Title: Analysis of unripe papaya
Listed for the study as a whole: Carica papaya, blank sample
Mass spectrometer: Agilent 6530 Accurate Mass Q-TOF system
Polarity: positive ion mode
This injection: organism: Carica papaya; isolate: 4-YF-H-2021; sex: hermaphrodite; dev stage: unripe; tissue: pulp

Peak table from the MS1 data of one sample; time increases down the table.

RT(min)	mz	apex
11.42	223.987	1.4e3
11.42	116.053	1.3e3
11.44	128.951	1.6e3
11.44	153.948	1.7e3
11.44	175.975	1.5e3
11.47	185.064	1.3e3
11.50	203.052	1.4e3
11.51	143.000	2.9e3
11.51	152.037	1.4e3
11.51	223.990	1.3e3
11.57	182.980	2.0e3
11.58	140.955	1.5e3
11.61	203.051	1.3e3
11.63	152.039	1.7e3
11.63	153.951	1.4e3
11.64	128.025	1.7e3
11.64	232.979	1.5e3
11.66	99.968	1.2e3
11.69	158.001	2.0e3
11.69	66.019	1.4e3
11.69	185.064	1.3e3
11.70	149.044	1.8e3
11.70	143.960	1.2e3
11.72	152.036	1.7e3
11.75	130.966	1.8e3
11.75	129.022	1.5e3
11.77	140.958	1.5e3
11.78	223.987	1.2e3
11.79	116.053	1.3e3
11.81	175.977	1.5e3
11.82	128.025	1.6e3
11.83	153.948	1.7e3
11.83	130.965	1.6e3
11.83	153.032	1.3e3
11.84	142.958	1.3e3
11.84	152.036	1.6e3
11.84	128.951	1.5e3
11.88	223.988	1.3e3
11.88	129.023	1.3e3
11.89	140.956	1.5e3
11.89	116.051	1.2e3
11.90	175.975	1.2e3
11.92	153.031	1.3e3
11.93	199.999	1.3e3
11.96	182.976	1.6e3
12.00	130.965	1.8e3
12.00	130.967	1.5e3
12.01	153.949	1.6e3
12.04	232.979	1.8e3
12.07	153.950	1.4e3
12.10	182.980	2.1e3
12.12	140.955	1.7e3
12.12	116.055	1.4e3
12.13	152.039	1.4e3
12.14	232.980	1.8e3
12.15	97.969	3.6e3
12.16	158.002	1.8e3
12.16	152.039	1.2e3
12.18	112.006	2.8e3
12.19	96.961	1.9e3
12.20	143.002	2.6e3
12.21	143.000	2.6e3
12.22	140.953	1.4e3
12.22	153.949	1.4e3
12.23	223.989	1.2e3
12.23	151.949	2.4e3
12.27	158.001	1.6e3
12.27	152.038	1.5e3
12.27	175.976	1.3e3
12.28	128.023	1.3e3
12.29	232.980	1.7e3
12.29	182.976	1.4e3
12.31	158.001	1.7e3
12.31	153.032	1.4e3
12.33	232.977	1.7e3
12.34	384.250	1.8e3
12.36	128.951	1.3e3
12.39	168.049	3.5e3
12.40	116.053	1.6e3
12.40	129.021	1.4e3
12.43	384.248	2.6e3
12.43	223.988	1.5e3
12.44	133.067	1.9e3
12.47	232.979	1.7e3
12.48	128.950	1.5e3
12.49	182.978	1.8e3
12.52	149.044	2.5e3
12.53	182.980	1.7e3
12.54	129.022	1.4e3
12.54	140.955	1.6e3
12.54	133.067	1.5e3
12.55	149.952	3.2e3
12.55	128.953	1.3e3
12.56	153.032	1.2e3
12.57	367.150	1.6e3
12.57	168.049	3.4e3
12.58	130.962	1.4e3
12.59	68.982	1.2e3
12.62	384.248	3.6e3
12.62	128.025	1.8e3
12.62	116.051	1.3e3
12.63	182.977	1.8e3
12.64	153.949	1.5e3
12.65	112.007	2.5e3
12.66	152.036	1.3e3
12.66	367.147	2.4e3
12.67	140.954	1.5e3
12.68	232.978	1.7e3
12.70	143.002	2.0e3
12.72	153.950	1.5e3
12.72	232.981	1.4e3
12.73	223.987	1.4e3
12.74	128.951	1.5e3
12.76	367.151	2.3e3
12.82	232.979	1.6e3
12.83	153.949	1.5e3
12.83	140.956	1.3e3
12.84	112.006	2.3e3
12.86	232.981	1.4e3
12.88	149.044	1.7e3
12.89	232.978	1.4e3
12.90	143.001	2.8e3
12.90	128.950	1.3e3
12.91	232.980	1.3e3
12.94	367.148	2.8e3
12.95	168.050	3.3e3
12.95	128.024	1.3e3
12.96	153.033	1.2e3
12.98	182.976	1.4e3
12.99	140.954	1.5e3
13.03	232.978	1.2e3
13.05	367.146	2.0e3
13.05	182.971	1.3e3
13.07	384.247	2.0e3
13.09	232.979	1.4e3
13.09	152.036	1.4e3
13.12	223.988	1.4e3
13.14	158.001	1.7e3
13.14	149.044	1.7e3
13.16	232.980	1.3e3
13.17	128.025	1.6e3
13.17	140.953	1.6e3
13.18	128.951	1.3e3
13.22	114.091	3.4e3
13.26	140.957	1.3e3
13.32	384.250	1.7e3
13.33	112.006	2.1e3
13.35	384.246	1.4e3
13.38	158.001	1.8e3
13.40	182.975	1.3e3
13.42	223.988	1.5e3
13.43	149.044	1.3e3
13.44	122.964	2.0e3
13.44	185.066	1.3e3
13.44	129.023	1.2e3
13.45	182.977	1.4e3
13.50	140.957	1.4e3
13.53	128.951	1.3e3
13.54	130.965	1.6e3
13.55	128.026	1.2e3
13.56	140.953	1.3e3
13.57	223.988	1.3e3
13.57	300.096	2.1e3
13.58	136.061	3.1e3
13.59	182.977	1.4e3
13.59	128.023	1.3e3
13.60	300.092	2.2e3
13.61	158.004	1.4e3
13.62	151.949	1.7e3
13.63	128.025	1.3e3
13.64	223.990	1.3e3
13.65	182.978	1.4e3
13.67	296.170	2.8e3
13.67	301.126	1.9e3
13.67	117.091	2.5e3
13.67	149.045	1.2e3
13.69	182.972	1.2e3
13.71	223.987	1.4e3
13.71	128.024	1.3e3
13.71	158.002	1.9e3
13.76	223.987	1.3e3
13.78	152.037	1.4e3
13.78	135.101	1.3e3
13.79	313.213	1.3e3
13.83	153.949	1.3e3
13.85	149.045	1.2e3
13.89	143.000	2.5e3
13.91	152.037	1.2e3
13.93	140.957	1.3e3
13.96	419.244	3.4e3
13.99	151.951	1.4e3
14.01	143.001	2.3e3
14.03	117.091	1.2e3
14.05	218.101	1.7e3
14.06	182.975	1.3e3
14.09	135.101	1.7e3
14.09	223.987	1.5e3
14.11	140.954	1.5e3
14.12	420.246	1.9e3
14.12	117.091	1.3e3
14.13	142.999	2.5e3
14.15	223.988	1.5e3
14.16	580.292	1.2e3
14.18	158.001	2.1e3
14.20	96.961	1.5e3
14.21	117.091	1.4e3
14.22	140.957	1.5e3
14.22	157.084	1.3e3
14.23	158.002	1.6e3
14.23	140.954	1.3e3
14.24	143.001	2.4e3
14.25	130.966	1.2e3
14.29	130.965	1.4e3
14.31	59.050	3.2e3
14.32	135.101	2.1e3
14.32	151.949	1.7e3
14.33	256.190	1.4e3
14.35	182.976	1.5e3
14.40	152.036	1.3e3
14.44	142.999	2.5e3
14.46	223.987	1.4e3
14.47	149.045	1.2e3
14.49	140.955	1.3e3
14.50	223.991	1.5e3
14.52	122.964	2.1e3
14.52	140.952	1.3e3
14.53	111.010	2.1e3
14.54	182.976	1.4e3
14.56	157.999	1.5e3
14.60	152.037	1.2e3
14.62	140.955	1.4e3
14.63	300.202	1.4e3
14.69	223.988	1.4e3
14.69	152.039	1.3e3
14.72	223.991	1.5e3
14.73	419.247	2.9e3
14.73	182.973	1.2e3
14.76	168.050	2.9e3
14.76	143.001	2.4e3
14.80	140.954	1.6e3
14.84	158.966	3.6e3
14.84	922.010	2.2e3
14.85	360.165	2.5e3
14.85	365.119	2.6e3
14.86	381.094	1.4e3
14.89	182.975	1.3e3
14.89	419.244	2.5e3
14.91	135.101	1.6e3
14.91	128.951	1.3e3
14.94	114.091	1.7e3
14.94	223.991	1.4e3
14.94	96.961	1.3e3
14.94	182.971	1.2e3
14.98	312.163	2.5e3
14.99	312.167	2.4e3
15.01	158.002	2.0e3
15.01	151.949	1.6e3
15.01	223.988	1.4e3
15.03	140.956	1.4e3
15.06	122.964	2.1e3
15.07	130.965	1.3e3
15.10	112.007	2.0e3
15.12	151.950	1.5e3
15.13	158.002	1.6e3
15.14	418.243	2.0e3
15.18	300.202	1.3e3
15.19	128.024	1.5e3
15.20	149.044	1.4e3
15.20	130.964	1.6e3
15.22	130.965	1.4e3
15.22	223.990	1.5e3
15.23	125.984	3.0e3
15.24	140.954	1.4e3
15.24	96.961	1.2e3
15.25	143.001	2.5e3
15.25	97.968	1.6e3
15.27	254.176	3.0e3
15.27	182.969	1.2e3
15.28	254.173	2.5e3
15.30	158.002	1.6e3
15.30	223.986	1.3e3
15.35	504.243	1.7e3
15.35	149.045	1.6e3
15.36	140.952	1.6e3
15.38	273.191	2.3e3
15.41	182.970	1.2e3
15.45	391.158	2.3e3
15.45	158.964	3.7e3
15.46	223.986	1.4e3
15.47	344.225	1.6e3
15.50	158.963	3.8e3
15.52	182.973	1.5e3
15.55	158.001	1.7e3
15.56	152.066	2.8e3
15.57	336.104	2.0e3
15.57	140.952	1.3e3
15.58	314.121	2.2e3
15.59	114.091	1.9e3
15.59	151.949	1.3e3
15.60	149.952	2.2e3
15.61	130.964	1.3e3
15.62	112.006	2.2e3
15.62	182.969	1.4e3
15.66	344.226	3.6e3
15.67	143.002	1.9e3
15.67	140.954	1.3e3
15.69	223.988	1.6e3
15.74	97.968	1.9e3
15.77	130.964	1.3e3
15.78	149.046	1.6e3
15.78	122.963	2.1e3
15.79	182.969	1.3e3
15.82	151.949	1.4e3
15.83	504.239	2.3e3
15.83	220.167	2.0e3
15.84	182.975	1.3e3
15.85	504.245	2.1e3
15.85	239.182	1.7e3
15.86	130.964	1.3e3
15.90	193.142	1.4e3
15.90	274.200	2.5e3
15.90	293.095	1.3e3
15.91	140.953	1.4e3
15.92	288.143	1.9e3
15.94	149.950	1.6e3
16.03	97.968	2.0e3
16.05	274.200	1.8e3
16.06	223.987	1.7e3
16.08	158.964	3.5e3
16.09	441.140	3.7e3
16.09	140.953	1.6e3
16.11	182.975	1.3e3
16.12	158.002	1.3e3
16.13	420.187	1.8e3
16.16	188.095	1.2e3
16.16	256.316	2.2e3
16.16	117.091	1.3e3
16.16	182.971	1.6e3
16.18	125.986	3.8e3
16.18	193.143	3.0e3
16.19	149.952	2.2e3
16.20	188.092	1.9e3
16.21	59.050	1.9e3
16.23	158.001	1.5e3
16.24	182.974	1.3e3
16.25	223.991	1.6e3
16.25	256.319	1.5e3
16.32	238.069	3.8e3
16.34	158.001	1.5e3
16.37	193.141	3.7e3
16.37	140.951	1.3e3
16.42	223.987	1.9e3
16.42	117.091	1.6e3
16.42	140.954	1.4e3
16.45	152.038	1.3e3
16.45	193.143	3.3e3
16.48	97.969	2.0e3
16.49	151.949	1.4e3
16.50	182.973	1.3e3
16.52	257.191	2.5e3
16.55	223.988	1.7e3
16.56	158.000	1.5e3
16.57	143.001	2.6e3
16.57	194.084	2.5e3
16.57	140.954	1.2e3
16.57	194.080	2.7e3
16.59	122.964	2.0e3
16.59	198.942	1.3e3
16.60	136.078	2.0e3
16.63	182.973	1.3e3
16.64	140.953	1.3e3
16.65	158.003	1.4e3
16.68	382.172	1.6e3
16.68	223.989	1.5e3
16.71	182.969	1.3e3
16.74	140.954	1.2e3
16.77	223.986	1.5e3
16.78	310.184	1.8e3
16.79	112.006	1.9e3
16.79	315.141	1.6e3
16.79	131.107	1.5e3
16.81	223.989	1.6e3
16.81	128.024	1.4e3
16.82	182.972	1.6e3
16.82	150.041	1.4e3
16.83	193.142	1.2e3
16.87	477.312	1.3e3
16.91	419.253	1.6e3
16.93	193.143	1.3e3
16.98	151.948	1.3e3
17.01	223.987	1.9e3
17.03	256.188	2.5e3
17.05	149.044	2.9e3
17.06	128.025	1.2e3
17.07	182.973	1.3e3
17.09	143.001	2.4e3
17.11	182.976	1.2e3
17.12	256.192	1.8e3
17.14	140.953	1.4e3
17.14	151.949	1.3e3
